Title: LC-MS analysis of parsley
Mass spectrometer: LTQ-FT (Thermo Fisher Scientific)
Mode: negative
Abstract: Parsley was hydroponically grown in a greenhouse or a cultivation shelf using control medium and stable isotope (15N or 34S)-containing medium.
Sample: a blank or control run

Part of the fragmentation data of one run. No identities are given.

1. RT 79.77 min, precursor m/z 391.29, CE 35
| m/z | rel. int. |
|---|---|
| 322.71 | 4 |
| 327.54 | 18 |
| 337.37 | 6 |
| 345.19 | 100 |
| 346.81 | 4 |
| 347.89 | 4 |
| 355.18 | 9 |
| 373.08 | 20 |
| 374.13 | 6 |
| 375.68 | 4 |

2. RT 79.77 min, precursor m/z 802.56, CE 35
| m/z | rel. int. |
|---|---|
| 427.31 | 8 |
| 472.16 | 8 |
| 657.27 | 4 |
| 742.69 | 100 |
| 756.28 | 14 |
| 757.97 | 4 |
| 769.22 | 5 |
| 780.54 | 10 |
| 784.73 | 6 |
| 785.79 | 4 |

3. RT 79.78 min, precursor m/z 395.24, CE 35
| m/z | rel. int. |
|---|---|
| 215.03 | 4 |
| 327.11 | 8 |
| 331.00 | 100 |
| 348.93 | 3 |
| 350.06 | 3 |
| 351.39 | 10 |
| 377.18 | 34 |

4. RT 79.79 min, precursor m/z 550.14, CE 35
| m/z | rel. int. |
|---|---|
| 203.80 | 21 |
| 221.92 | 64 |
| 331.30 | 5 |
| 377.33 | 5 |
| 454.42 | 17 |
| 455.20 | 8 |
| 456.30 | 100 |
| 488.75 | 4 |
| 493.48 | 5 |
| 494.98 | 4 |
| 505.20 | 6 |
| 507.21 | 15 |
| 512.06 | 4 |
| 514.18 | 22 |
| 516.15 | 56 |
| 532.02 | 7 |
| 533.40 | 4 |
| 534.32 | 9 |
| 535.08 | 6 |

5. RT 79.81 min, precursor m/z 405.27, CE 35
| m/z | rel. int. |
|---|---|
| 311.02 | 10 |
| 329.31 | 5 |
| 343.40 | 23 |
| 361.27 | 18 |
| 389.34 | 100 |

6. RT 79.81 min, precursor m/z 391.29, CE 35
| m/z | rel. int. |
|---|---|
| 327.36 | 17 |
| 337.30 | 5 |
| 345.27 | 100 |
| 356.39 | 3 |
| 373.18 | 14 |

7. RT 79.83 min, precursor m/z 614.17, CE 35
| m/z | rel. int. |
|---|---|
| 277.02 | 11 |
| 438.68 | 25 |
| 484.93 | 6 |
| 493.87 | 4 |
| 503.42 | 6 |
| 529.96 | 39 |
| 540.59 | 11 |
| 547.19 | 19 |
| 567.71 | 27 |
| 570.51 | 30 |
| 577.70 | 64 |
| 578.58 | 52 |
| 586.60 | 23 |
| 594.13 | 4 |
| 595.31 | 56 |
| 596.32 | 100 |

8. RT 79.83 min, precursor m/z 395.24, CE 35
| m/z | rel. int. |
|---|---|
| 331.16 | 100 |
| 335.36 | 3 |
| 349.40 | 9 |
| 350.78 | 8 |
| 351.53 | 4 |
| 377.01 | 14 |
| 377.97 | 3 |

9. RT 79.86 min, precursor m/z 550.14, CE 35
| m/z | rel. int. |
|---|---|
| 201.71 | 13 |
| 219.84 | 66 |
| 221.75 | 3 |
| 454.30 | 100 |
| 460.11 | 4 |
| 466.77 | 4 |
| 469.53 | 8 |
| 503.70 | 7 |
| 506.12 | 9 |
| 512.34 | 9 |
| 514.23 | 28 |
| 531.61 | 12 |
| 532.58 | 7 |

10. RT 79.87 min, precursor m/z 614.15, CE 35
| m/z | rel. int. |
|---|---|
| 245.84 | 12 |
| 344.95 | 18 |
| 404.06 | 51 |
| 419.23 | 5 |
| 426.77 | 14 |
| 481.68 | 9 |
| 489.55 | 18 |
| 499.41 | 14 |
| 514.04 | 9 |
| 517.24 | 19 |
| 528.62 | 7 |
| 538.60 | 13 |
| 546.47 | 19 |
| 551.29 | 16 |
| 551.90 | 30 |
| 553.02 | 6 |
| 568.02 | 24 |
| 568.72 | 33 |
| 570.07 | 43 |
| 578.33 | 17 |
| 586.11 | 17 |
| 595.65 | 100 |
| 596.63 | 18 |
| 597.48 | 8 |
| 604.83 | 9 |

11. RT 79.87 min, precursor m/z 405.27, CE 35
| m/z | rel. int. |
|---|---|
| 223.17 | 5 |
| 292.82 | 3 |
| 311.10 | 38 |
| 316.59 | 8 |
| 341.48 | 6 |
| 342.35 | 21 |
| 359.69 | 16 |
| 360.30 | 100 |
| 363.20 | 4 |
| 370.15 | 9 |
| 387.54 | 16 |
| 388.44 | 31 |
| 389.14 | 20 |

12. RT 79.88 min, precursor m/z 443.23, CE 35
| m/z | rel. int. |
|---|---|
| 160.93 | 16 |
| 176.10 | 9 |
| 181.21 | 8 |
| 197.13 | 8 |
| 229.23 | 17 |
| 237.26 | 13 |
| 255.34 | 17 |
| 259.31 | 28 |
| 293.37 | 10 |
| 321.08 | 7 |
| 330.94 | 8 |
| 335.29 | 16 |
| 353.32 | 39 |
| 355.53 | 13 |
| 367.32 | 8 |
| 369.13 | 8 |
| 371.26 | 42 |
| 387.43 | 71 |
| 389.29 | 64 |
| 397.36 | 19 |
| 399.30 | 57 |
| 407.34 | 8 |
| 414.80 | 14 |
| 423.33 | 19 |
| 425.17 | 100 |
| 426.10 | 16 |
| 426.75 | 8 |
| 442.96 | 11 |

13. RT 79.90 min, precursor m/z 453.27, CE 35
| m/z | rel. int. |
|---|---|
| 407.44 | 100 |
| 435.17 | 6 |

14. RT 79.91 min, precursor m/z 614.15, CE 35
| m/z | rel. int. |
|---|---|
| 281.87 | 7 |
| 313.97 | 16 |
| 410.24 | 8 |
| 443.47 | 11 |
| 460.14 | 27 |
| 475.90 | 8 |
| 491.21 | 49 |
| 499.45 | 19 |
| 518.60 | 52 |
| 531.57 | 27 |
| 533.48 | 11 |
| 536.48 | 24 |
| 538.40 | 29 |
| 539.07 | 28 |
| 547.06 | 37 |
| 552.05 | 11 |
| 567.80 | 56 |
| 569.42 | 50 |
| 570.39 | 39 |
| 577.65 | 37 |
| 579.35 | 20 |
| 586.33 | 100 |
| 587.97 | 16 |
| 595.42 | 55 |
| 596.32 | 62 |
| 597.02 | 57 |

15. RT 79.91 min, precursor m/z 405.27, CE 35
| m/z | rel. int. |
|---|---|
| 240.33 | 3 |
| 293.15 | 5 |
| 302.23 | 6 |
| 309.32 | 3 |
| 311.01 | 21 |
| 342.43 | 26 |
| 360.34 | 100 |
| 362.15 | 10 |
| 370.23 | 6 |
| 386.04 | 3 |
| 388.27 | 22 |

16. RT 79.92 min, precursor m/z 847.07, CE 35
| m/z | rel. int. |
|---|---|
| 498.58 | 27 |
| 515.30 | 40 |
| 516.35 | 90 |
| 678.44 | 18 |
| 699.07 | 6 |
| 702.57 | 17 |
| 714.56 | 26 |
| 741.53 | 31 |
| 750.57 | 100 |
| 751.23 | 21 |
| 760.89 | 9 |
| 772.11 | 6 |
| 774.35 | 16 |
| 779.34 | 6 |
| 784.74 | 18 |
| 800.65 | 14 |
| 802.70 | 12 |
| 804.62 | 14 |
| 808.42 | 18 |
| 810.32 | 20 |
| 827.96 | 24 |
| 829.08 | 38 |
| 829.70 | 9 |
| 843.22 | 6 |

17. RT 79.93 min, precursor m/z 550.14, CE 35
| m/z | rel. int. |
|---|---|
| 201.77 | 21 |
| 219.95 | 58 |
| 306.26 | 9 |
| 368.03 | 4 |
| 430.24 | 3 |
| 454.26 | 100 |
| 464.28 | 3 |
| 469.55 | 4 |
| 488.61 | 3 |
| 489.60 | 7 |
| 504.07 | 8 |
| 506.53 | 8 |
| 514.30 | 40 |
| 531.96 | 5 |
| 540.50 | 5 |

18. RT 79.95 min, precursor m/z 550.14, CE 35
| m/z | rel. int. |
|---|---|
| 166.87 | 4 |
| 201.87 | 18 |
| 219.84 | 46 |
| 280.16 | 4 |
| 306.27 | 8 |
| 309.12 | 3 |
| 337.88 | 4 |
| 440.48 | 5 |
| 454.25 | 100 |
| 475.64 | 4 |
| 476.50 | 5 |
| 504.19 | 13 |
| 512.18 | 4 |
| 514.25 | 37 |
| 531.99 | 14 |
| 532.92 | 9 |
| 535.49 | 10 |

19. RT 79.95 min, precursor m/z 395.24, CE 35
| m/z | rel. int. |
|---|---|
| 327.46 | 5 |
| 331.11 | 100 |
| 351.29 | 3 |
| 359.08 | 8 |
| 377.14 | 21 |
| 389.33 | 5 |
| 394.86 | 4 |

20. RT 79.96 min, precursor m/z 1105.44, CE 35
| m/z | rel. int. |
|---|---|
| 756.33 | 78 |
| 960.99 | 28 |
| 1003.26 | 17 |
| 1058.95 | 25 |
| 1076.60 | 19 |
| 1086.00 | 100 |

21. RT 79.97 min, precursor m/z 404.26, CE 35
| m/z | rel. int. |
|---|---|
| 205.57 | 17 |
| 223.77 | 16 |
| 247.19 | 7 |
| 297.98 | 4 |
| 308.77 | 7 |
| 322.21 | 5 |
| 332.26 | 6 |
| 334.08 | 8 |
| 336.13 | 6 |
| 340.36 | 60 |
| 344.38 | 11 |
| 346.04 | 7 |
| 358.36 | 100 |
| 359.08 | 5 |
| 360.22 | 27 |
| 361.38 | 12 |
| 368.20 | 3 |
| 369.52 | 7 |
| 374.40 | 9 |
| 376.56 | 5 |
| 386.10 | 52 |
| 387.18 | 15 |
| 388.48 | 6 |
| 397.38 | 6 |

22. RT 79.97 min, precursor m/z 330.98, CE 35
| m/z | rel. int. |
|---|---|
| 234.84 | 3 |
| 285.09 | 8 |
| 313.19 | 100 |

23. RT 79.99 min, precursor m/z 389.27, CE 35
| m/z | rel. int. |
|---|---|
| 171.18 | 4 |
| 191.12 | 4 |
| 303.37 | 7 |
| 343.21 | 8 |
| 353.37 | 4 |
| 371.29 | 100 |
| 372.29 | 16 |
| 373.47 | 6 |

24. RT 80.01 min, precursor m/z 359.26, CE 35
| m/z | rel. int. |
|---|---|
| 325.21 | 3 |
| 341.35 | 100 |
| 343.27 | 7 |

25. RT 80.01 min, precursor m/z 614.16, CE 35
| m/z | rel. int. |
|---|---|
| 263.95 | 35 |
| 282.97 | 14 |
| 283.84 | 6 |
| 307.20 | 6 |
| 310.16 | 26 |
| 378.08 | 5 |
| 430.30 | 6 |
| 444.06 | 8 |
| 482.13 | 11 |
| 486.05 | 7 |
| 518.33 | 4 |
| 526.42 | 8 |
| 543.84 | 16 |
| 567.98 | 7 |
| 568.68 | 9 |
| 570.57 | 5 |
| 578.51 | 32 |
| 586.05 | 7 |
| 595.89 | 100 |
| 596.87 | 17 |
| 604.93 | 10 |

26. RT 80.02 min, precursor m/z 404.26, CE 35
| m/z | rel. int. |
|---|---|
| 160.61 | 5 |
| 282.30 | 4 |
| 312.22 | 4 |
| 322.62 | 6 |
| 329.96 | 8 |
| 340.20 | 100 |
| 342.51 | 9 |
| 346.65 | 9 |
| 348.90 | 5 |
| 358.15 | 92 |
| 358.88 | 5 |
| 366.03 | 19 |
| 368.09 | 4 |
| 369.15 | 3 |
| 386.16 | 27 |
| 387.20 | 20 |

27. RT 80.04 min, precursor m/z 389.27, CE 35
| m/z | rel. int. |
|---|---|
| 157.26 | 3 |
| 173.10 | 4 |
| 190.99 | 6 |
| 219.18 | 5 |
| 303.46 | 6 |
| 343.24 | 16 |
| 345.23 | 7 |
| 347.06 | 5 |
| 353.28 | 5 |
| 371.29 | 100 |
| 372.28 | 18 |
| 373.42 | 16 |

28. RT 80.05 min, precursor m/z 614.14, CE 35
| m/z | rel. int. |
|---|---|
| 209.34 | 13 |
| 284.83 | 5 |
| 378.28 | 18 |
| 385.14 | 13 |
| 422.06 | 14 |
| 446.32 | 13 |
| 462.24 | 20 |
| 535.78 | 38 |
| 550.26 | 28 |
| 567.52 | 83 |
| 568.38 | 53 |
| 569.84 | 39 |
| 574.24 | 12 |
| 575.86 | 35 |
| 583.59 | 100 |
| 586.47 | 68 |
| 595.23 | 55 |
| 595.91 | 43 |
| 597.02 | 60 |

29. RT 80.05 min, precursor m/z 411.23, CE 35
| m/z | rel. int. |
|---|---|
| 240.90 | 12 |
| 256.81 | 6 |
| 269.40 | 8 |
| 275.26 | 14 |
| 281.30 | 16 |
| 293.22 | 7 |
| 298.97 | 16 |
| 303.34 | 6 |
| 313.02 | 31 |
| 321.54 | 10 |
| 324.17 | 14 |
| 339.33 | 80 |
| 343.10 | 22 |
| 349.55 | 9 |
| 351.41 | 25 |
| 353.20 | 9 |
| 355.31 | 12 |
| 357.27 | 33 |
| 365.50 | 20 |
| 367.28 | 42 |
| 368.24 | 30 |
| 371.23 | 9 |
| 383.64 | 6 |
| 392.43 | 69 |
| 393.21 | 100 |
| 394.69 | 22 |
| 395.33 | 35 |
| 396.31 | 8 |

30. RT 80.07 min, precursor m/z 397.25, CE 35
| m/z | rel. int. |
|---|---|
| 130.75 | 5 |
| 132.97 | 3 |
| 152.93 | 5 |
| 195.04 | 13 |
| 199.09 | 5 |
| 249.27 | 17 |
| 261.94 | 9 |
| 263.47 | 10 |
| 301.27 | 14 |
| 307.22 | 12 |
| 325.50 | 10 |
| 329.36 | 21 |
| 335.19 | 17 |
| 337.06 | 5 |
| 343.23 | 92 |
| 351.11 | 32 |
| 352.88 | 80 |
| 353.57 | 24 |
| 355.41 | 6 |
| 361.44 | 8 |
| 379.25 | 100 |
| 380.03 | 47 |
| 381.50 | 8 |

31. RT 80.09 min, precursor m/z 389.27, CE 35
| m/z | rel. int. |
|---|---|
| 159.04 | 4 |
| 219.11 | 6 |
| 231.03 | 4 |
| 343.31 | 12 |
| 353.53 | 4 |
| 371.31 | 100 |
| 372.30 | 14 |
| 373.28 | 8 |

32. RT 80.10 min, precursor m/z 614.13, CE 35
| m/z | rel. int. |
|---|---|
| 302.24 | 14 |
| 336.06 | 6 |
| 350.32 | 9 |
| 407.05 | 8 |
| 456.06 | 15 |
| 511.96 | 16 |
| 516.42 | 35 |
| 518.48 | 12 |
| 523.43 | 8 |
| 526.57 | 6 |
| 538.14 | 11 |
| 539.10 | 8 |
| 546.23 | 13 |
| 550.70 | 11 |
| 552.26 | 18 |
| 554.58 | 8 |
| 555.79 | 17 |
| 558.66 | 9 |
| 566.98 | 29 |
| 568.30 | 100 |
| 569.52 | 12 |
| 570.90 | 31 |
| 577.68 | 26 |
| 579.66 | 23 |
| 583.08 | 10 |
| 586.01 | 13 |
| 595.46 | 27 |
| 596.11 | 38 |

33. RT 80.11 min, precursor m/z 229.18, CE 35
| m/z | rel. int. |
|---|---|
| 92.96 | 19 |
| 135.14 | 3 |
| 157.24 | 43 |
| 169.16 | 8 |
| 171.12 | 5 |
| 183.21 | 36 |
| 185.20 | 47 |
| 185.90 | 5 |
| 187.30 | 4 |
| 193.21 | 9 |
| 197.18 | 18 |
| 199.36 | 5 |
| 202.82 | 8 |
| 209.01 | 13 |
| 211.13 | 100 |
| 213.34 | 6 |
| 215.00 | 5 |

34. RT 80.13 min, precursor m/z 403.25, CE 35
| m/z | rel. int. |
|---|---|
| 341.43 | 33 |
| 359.28 | 100 |
| 369.44 | 3 |
| 387.36 | 19 |
| 389.29 | 4 |

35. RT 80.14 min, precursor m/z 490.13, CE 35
| m/z | rel. int. |
|---|---|
| 443.48 | 4 |
| 444.38 | 4 |
| 452.14 | 3 |
| 454.23 | 100 |
| 472.04 | 3 |
| 472.73 | 3 |

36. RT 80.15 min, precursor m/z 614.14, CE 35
| m/z | rel. int. |
|---|---|
| 327.42 | 10 |
| 376.93 | 9 |
| 381.37 | 12 |
| 411.41 | 13 |
| 430.19 | 27 |
| 518.11 | 8 |
| 525.12 | 13 |
| 540.07 | 13 |
| 546.18 | 6 |
| 553.05 | 21 |
| 553.73 | 7 |
| 567.44 | 22 |
| 568.54 | 20 |
| 569.35 | 10 |
| 594.19 | 16 |
| 595.38 | 100 |
| 596.15 | 16 |
| 596.85 | 4 |
| 597.79 | 4 |
| 605.23 | 15 |
| 613.76 | 14 |

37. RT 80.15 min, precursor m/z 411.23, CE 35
| m/z | rel. int. |
|---|---|
| 199.14 | 14 |
| 223.88 | 5 |
| 227.90 | 5 |
| 245.56 | 7 |
| 263.20 | 10 |
| 279.49 | 5 |
| 281.26 | 19 |
| 283.12 | 14 |
| 297.28 | 12 |
| 299.33 | 8 |
| 313.98 | 6 |
| 319.29 | 6 |
| 321.48 | 4 |
| 338.36 | 5 |
| 339.31 | 100 |
| 351.26 | 8 |
| 353.39 | 7 |
| 357.31 | 68 |
| 365.36 | 8 |
| 367.26 | 41 |
| 368.15 | 6 |
| 369.07 | 14 |
| 375.33 | 23 |
| 392.48 | 38 |
| 393.25 | 53 |
| 393.92 | 7 |
| 395.28 | 24 |
| 396.21 | 8 |

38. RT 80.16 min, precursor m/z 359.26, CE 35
| m/z | rel. int. |
|---|---|
| 313.30 | 4 |
| 315.13 | 4 |
| 324.35 | 3 |
| 341.24 | 100 |
| 343.41 | 6 |

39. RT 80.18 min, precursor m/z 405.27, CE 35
| m/z | rel. int. |
|---|---|
| 341.41 | 21 |
| 359.23 | 100 |
| 387.24 | 15 |

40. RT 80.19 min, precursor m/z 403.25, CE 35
| m/z | rel. int. |
|---|---|
| 152.88 | 3 |
| 325.31 | 4 |
| 339.35 | 44 |
| 357.18 | 100 |
| 384.74 | 16 |
| 385.35 | 15 |
| 387.36 | 20 |

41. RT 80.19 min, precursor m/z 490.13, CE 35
| m/z | rel. int. |
|---|---|
| 443.46 | 4 |
| 444.23 | 5 |
| 454.24 | 100 |
| 472.24 | 3 |

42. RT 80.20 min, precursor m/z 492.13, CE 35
| m/z | rel. int. |
|---|---|
| 445.46 | 9 |
| 446.39 | 6 |
| 454.30 | 48 |
| 455.36 | 19 |
| 456.27 | 100 |
| 474.86 | 3 |

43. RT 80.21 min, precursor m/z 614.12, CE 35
| m/z | rel. int. |
|---|---|
| 240.26 | 13 |
| 285.13 | 9 |
| 355.15 | 11 |
| 461.89 | 33 |
| 466.31 | 9 |
| 486.26 | 17 |
| 494.53 | 5 |
| 507.49 | 6 |
| 517.23 | 16 |
| 546.38 | 10 |
| 547.80 | 18 |
| 567.51 | 67 |
| 568.61 | 25 |
| 569.33 | 13 |
| 570.38 | 16 |
| 578.03 | 56 |
| 591.97 | 22 |
| 596.06 | 100 |
| 596.80 | 7 |
| 599.16 | 12 |
| 600.61 | 46 |
| 613.79 | 9 |

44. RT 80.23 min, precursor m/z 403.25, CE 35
| m/z | rel. int. |
|---|---|
| 306.98 | 7 |
| 311.64 | 3 |
| 334.89 | 3 |
| 339.29 | 82 |
| 356.60 | 7 |
| 357.24 | 100 |
| 359.06 | 4 |
| 367.17 | 5 |
| 375.04 | 3 |
| 384.97 | 20 |
| 385.63 | 14 |
| 387.43 | 12 |
| 388.53 | 7 |

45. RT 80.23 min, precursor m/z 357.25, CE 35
| m/z | rel. int. |
|---|---|
| 229.10 | 5 |
| 243.27 | 3 |
| 257.32 | 4 |
| 271.38 | 3 |
| 285.28 | 4 |
| 299.29 | 5 |
| 323.37 | 10 |
| 339.27 | 100 |
| 341.38 | 11 |

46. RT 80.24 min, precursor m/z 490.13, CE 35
| m/z | rel. int. |
|---|---|
| 443.40 | 5 |
| 454.29 | 100 |
| 472.21 | 4 |

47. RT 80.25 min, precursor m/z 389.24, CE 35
| m/z | rel. int. |
|---|---|
| 157.07 | 3 |
| 219.19 | 7 |
| 343.28 | 14 |
| 353.30 | 3 |
| 371.27 | 100 |
| 372.27 | 12 |
| 373.34 | 12 |

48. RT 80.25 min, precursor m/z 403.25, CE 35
| m/z | rel. int. |
|---|---|
| 152.99 | 5 |
| 217.26 | 10 |
| 242.34 | 5 |
| 302.56 | 7 |
| 307.85 | 5 |
| 314.33 | 3 |
| 319.78 | 5 |
| 330.17 | 15 |
| 340.43 | 100 |
| 341.95 | 22 |
| 358.20 | 80 |
| 358.94 | 4 |
| 360.13 | 9 |
| 361.37 | 9 |
| 362.25 | 5 |
| 369.18 | 22 |
| 370.28 | 5 |
| 386.23 | 65 |
| 387.38 | 27 |
| 388.37 | 37 |
| 396.21 | 6 |

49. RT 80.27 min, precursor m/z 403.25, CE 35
| m/z | rel. int. |
|---|---|
| 307.09 | 5 |
| 339.33 | 67 |
| 356.69 | 14 |
| 357.30 | 100 |
| 367.12 | 5 |
| 384.68 | 4 |
| 385.33 | 28 |
| 387.42 | 13 |
| 395.37 | 4 |

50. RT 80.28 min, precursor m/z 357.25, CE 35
| m/z | rel. int. |
|---|---|
| 229.22 | 6 |
| 243.31 | 3 |
| 271.28 | 6 |
| 285.29 | 5 |
| 297.31 | 3 |
| 313.36 | 3 |
| 323.34 | 16 |
| 339.31 | 100 |
| 341.35 | 16 |

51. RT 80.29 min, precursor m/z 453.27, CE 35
| m/z | rel. int. |
|---|---|
| 407.38 | 100 |
| 435.09 | 5 |
